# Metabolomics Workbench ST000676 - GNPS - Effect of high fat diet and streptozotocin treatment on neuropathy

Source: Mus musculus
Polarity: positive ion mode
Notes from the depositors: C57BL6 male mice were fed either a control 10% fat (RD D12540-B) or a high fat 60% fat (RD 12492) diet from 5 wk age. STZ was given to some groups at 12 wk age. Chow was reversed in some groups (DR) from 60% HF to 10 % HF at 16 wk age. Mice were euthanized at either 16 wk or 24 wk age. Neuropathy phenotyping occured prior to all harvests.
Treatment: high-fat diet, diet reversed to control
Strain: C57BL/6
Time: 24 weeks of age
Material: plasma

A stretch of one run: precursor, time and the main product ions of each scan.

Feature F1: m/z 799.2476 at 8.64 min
799.2507:100 391.2858:22 392.2906:18 59.0627:7 149.0234:4 737.4271:3 184.0729:3 636.5877:3 167.0340:2 755.4625:2 739.4584:2 737.4761:2 748.5198:2 279.1575:2

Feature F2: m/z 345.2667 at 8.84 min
328.0829:100 262.9848:53 329.0172:23 328.1991:19 285.1653:18 295.2202:14 327.2675:13 328.0049:12 285.1806:10 174.9863:8 309.2300:8 303.1399:6 251.0071:6 328.2768:5

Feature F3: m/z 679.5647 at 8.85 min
679.5588:100 369.3529:69 293.2106:14 581.5443:10 311.2210:8 619.1869:6 662.4619:5 59.0612:4 413.2866:3

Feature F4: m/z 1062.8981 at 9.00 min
672.6284:100 1062.8998:88 1045.8433:30 413.2675:10 638.5638:5 310.3114:4

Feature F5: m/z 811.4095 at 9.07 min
811.4076:100 709.3838:29 184.0724:11 185.0747:1

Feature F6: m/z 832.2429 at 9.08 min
832.2408:100 355.0710:16 369.3503:8 773.5072:7 281.0521:5 649.5157:5 184.0726:3 221.0839:3 503.1017:3 429.0894:2 429.3205:2 341.0160:2 577.1257:1 415.0367:1

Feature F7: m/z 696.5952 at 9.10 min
696.5864:100 369.3493:67 581.5413:59 678.6777:38 311.2234:10 293.2097:7 679.5588:4 328.3211:4 660.6774:3 310.3095:3

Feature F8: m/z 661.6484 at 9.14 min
626.6102:100 301.1414:14 661.6522:11 360.3543:6 346.3383:6 383.1468:5

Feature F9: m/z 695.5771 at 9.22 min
695.5781:100 580.5391:92 369.3520:30 327.2383:4

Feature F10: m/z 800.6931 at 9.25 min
740.6334:100 392.2899:83 680.6237:73 391.2859:44 393.2902:44 682.6217:32 696.5885:27 184.0726:20 149.0227:19 759.5787:18 741.6203:18 88.1136:16 782.5599:16 699.4885:14

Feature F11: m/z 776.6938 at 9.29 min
776.6895:100 640.6257:98 675.6665:18 88.1124:11 360.3540:8 119.0273:6 759.7254:5

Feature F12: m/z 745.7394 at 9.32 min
745.7361:100 88.1133:31 88.0761:5 680.6115:5 687.5698:4 383.3699:4 384.3701:3 59.0627:2 369.3503:2 679.6093:1 680.6396:1

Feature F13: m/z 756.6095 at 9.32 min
756.6078:100 696.5874:30 337.2426:13 397.2939:2

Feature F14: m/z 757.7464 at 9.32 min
757.7416:100 697.5875:93 337.2419:23 338.2467:18 100.1126:14

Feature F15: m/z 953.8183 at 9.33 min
640.6292:100 675.6675:55 279.1592:39 205.0849:7 658.6392:7 360.3525:6

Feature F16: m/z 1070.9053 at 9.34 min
1070.8992:100 680.6213:82 413.2675:71

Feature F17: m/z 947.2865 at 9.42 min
947.2936:100 59.0622:4 887.6117:2 503.3787:1 709.5404:1 887.4240:1 841.3986:1 887.5418:1 944.2824:1 845.4834:1 887.1628:1 929.9193:1 887.2175:1

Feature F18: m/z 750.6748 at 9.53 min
750.6752:100 88.1125:40 715.6176:2 445.3003:2 715.6606:2 715.5920:2 733.7683:2

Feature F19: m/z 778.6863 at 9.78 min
743.6229:100 473.3278:25 761.6356:16 221.0467:13 725.6133:9 461.2896:6 237.0417:6 491.3419:5

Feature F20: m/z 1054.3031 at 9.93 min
1054.3018:100 355.0712:10 429.0910:5 503.1125:5 184.0732:4 281.0500:4 973.7221:2 221.0832:2 577.1335:2 341.0165:2 1037.2975:1 295.1059:1 369.1188:1 185.0743:1

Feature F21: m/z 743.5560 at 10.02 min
743.5571:100 547.4153:25 587.4477:23 643.4688:20 518.4109:15 578.8631:13 507.3871:12 558.4377:11 563.4080:9 598.4648:8 597.4750:7 603.4342:7 558.4554:6 557.4412:5

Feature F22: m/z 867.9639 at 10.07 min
564.8004:100 563.7942:69 523.4697:53 612.8866:50 611.8755:42 565.8112:30 851.7212:24 603.5375:23 580.5495:21 809.5741:20 807.6003:19 580.5317:18 623.5204:15 613.9198:15

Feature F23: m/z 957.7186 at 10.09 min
875.7103:100 899.7117:19

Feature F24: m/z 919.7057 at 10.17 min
919.7081:100 851.7110:21 88.1124:9 575.5193:4 89.1147:3 574.4957:2 902.7594:2 575.4904:2 853.6960:2 916.8611:1 832.5835:1 903.7236:1 573.4948:1 649.5266:1

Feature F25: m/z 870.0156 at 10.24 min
782.5655:100 811.6039:43 603.5383:36 571.4778:30 551.4998:21 811.6530:21 577.5262:21 852.7288:19 573.4661:18 184.0691:17 783.5721:15 549.4767:13 783.5880:12 782.6242:12

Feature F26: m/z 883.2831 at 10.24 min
883.2807:100 579.8239:18 578.8163:17 580.8295:11 610.8754:10 611.8798:9 581.8427:5 612.8958:4 613.8972:2 577.8297:2 609.8593:2

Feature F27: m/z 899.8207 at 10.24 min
602.5240:100 600.5093:82 882.7663:79 601.5217:68 599.5060:52 604.5399:9 628.5381:8 864.7574:8 576.5087:5 896.9151:5 263.2370:4 578.5187:4 579.5270:4 603.5357:4

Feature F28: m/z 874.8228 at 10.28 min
577.5096:100 576.5057:93 857.7513:91 601.5112:90 575.4976:81 600.5070:70 574.4913:57 603.5259:56 602.5222:48 579.5255:33 578.5222:31 599.5034:22 573.4882:20 839.7397:14

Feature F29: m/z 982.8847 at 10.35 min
982.8733:100 102.1277:13

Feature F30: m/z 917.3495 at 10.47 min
917.3482:100 612.8861:97 613.8922:76 611.8813:29 614.8984:21 914.4183:5

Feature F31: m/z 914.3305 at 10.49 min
914.3302:100 610.8746:48 609.8682:44 611.8804:38 612.8871:23 613.8948:10 608.8621:5

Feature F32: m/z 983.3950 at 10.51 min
983.4040:100 88.1122:14 924.3038:2 923.3242:1

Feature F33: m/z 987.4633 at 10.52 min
905.7543:100 88.1121:93

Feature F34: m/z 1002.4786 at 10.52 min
102.1272:100 985.8315:45 629.5474:34 627.5383:30 653.5499:22 920.3056:22 705.5807:21 985.7970:21 703.5529:15 679.5637:15 675.5526:12 651.5298:10 657.5861:10 967.8386:9

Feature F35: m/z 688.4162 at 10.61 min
369.3508:100 280.1580:5 393.2992:5 391.2903:4

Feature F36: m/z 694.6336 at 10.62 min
579.5361:100 371.3578:54 372.3614:39 370.3552:31 694.6337:28 373.3638:9 369.3531:7

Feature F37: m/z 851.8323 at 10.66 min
578.5244:100 577.5214:50 552.5090:42 551.5052:24

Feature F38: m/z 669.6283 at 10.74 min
371.3595:100 370.3562:78 669.6300:64 372.3625:44 369.3525:23

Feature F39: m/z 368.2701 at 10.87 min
88.1127:100 368.2736:53 89.1159:46 90.1202:6

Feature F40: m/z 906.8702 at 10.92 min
607.5563:100 606.5522:83 605.5444:73 633.5756:51 604.5401:41 632.5657:38 578.5190:34 579.5247:31 577.5128:31 603.5394:12 576.5110:11 609.5741:9 608.5642:9 631.5659:8

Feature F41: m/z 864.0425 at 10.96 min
564.5423:100 563.5364:63 590.5549:27 846.8029:24 604.5327:18 589.5461:10 592.5731:10 589.5723:9 603.5323:6 590.5818:4 744.6277:4

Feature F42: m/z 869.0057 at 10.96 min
581.5407:100 580.5383:94 579.5357:47

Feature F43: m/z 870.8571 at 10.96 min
582.5446:100 581.5418:81 583.5465:62 580.5385:33 579.5348:6

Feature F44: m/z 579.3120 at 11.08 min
301.1419:100

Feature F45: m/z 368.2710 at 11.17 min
88.1127:100 368.2688:49 89.1152:43 90.1196:6

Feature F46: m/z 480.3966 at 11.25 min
480.3956:100 88.1123:79 89.1154:36 167.9926:17 462.2500:11

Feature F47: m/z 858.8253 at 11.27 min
858.8189:100 561.5624:19 559.5433:15 585.5658:5 563.5736:4 841.8010:3 793.5550:2 563.5970:2 557.5234:2 535.5394:2 763.5129:1 535.5617:1 587.5870:1 775.5355:1

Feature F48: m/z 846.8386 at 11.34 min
549.5627:100 573.5640:59 575.5046:39 547.5466:32 575.5703:19 549.4905:19 573.4829:15 545.5414:11 788.6232:10 559.5200:8 829.7605:8 788.6569:7 829.8325:6 547.4781:6

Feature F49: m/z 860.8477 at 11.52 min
860.8501:100 563.5793:49 559.5435:14 587.5880:10 587.5636:10 561.5450:7 561.5808:5 589.5957:4 843.8820:4 800.5704:4 575.5038:3 843.8123:3 843.9209:3 800.8371:2

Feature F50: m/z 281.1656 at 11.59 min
151.0274:100 150.0257:80 149.0222:58 281.1649:24 207.0907:18 206.0884:8

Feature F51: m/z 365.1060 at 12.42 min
320.2957:100 149.0218:20 320.9779:15 263.0164:12 279.1578:10 88.1121:9 304.9602:7 205.0831:5 128.9550:5 330.2571:5
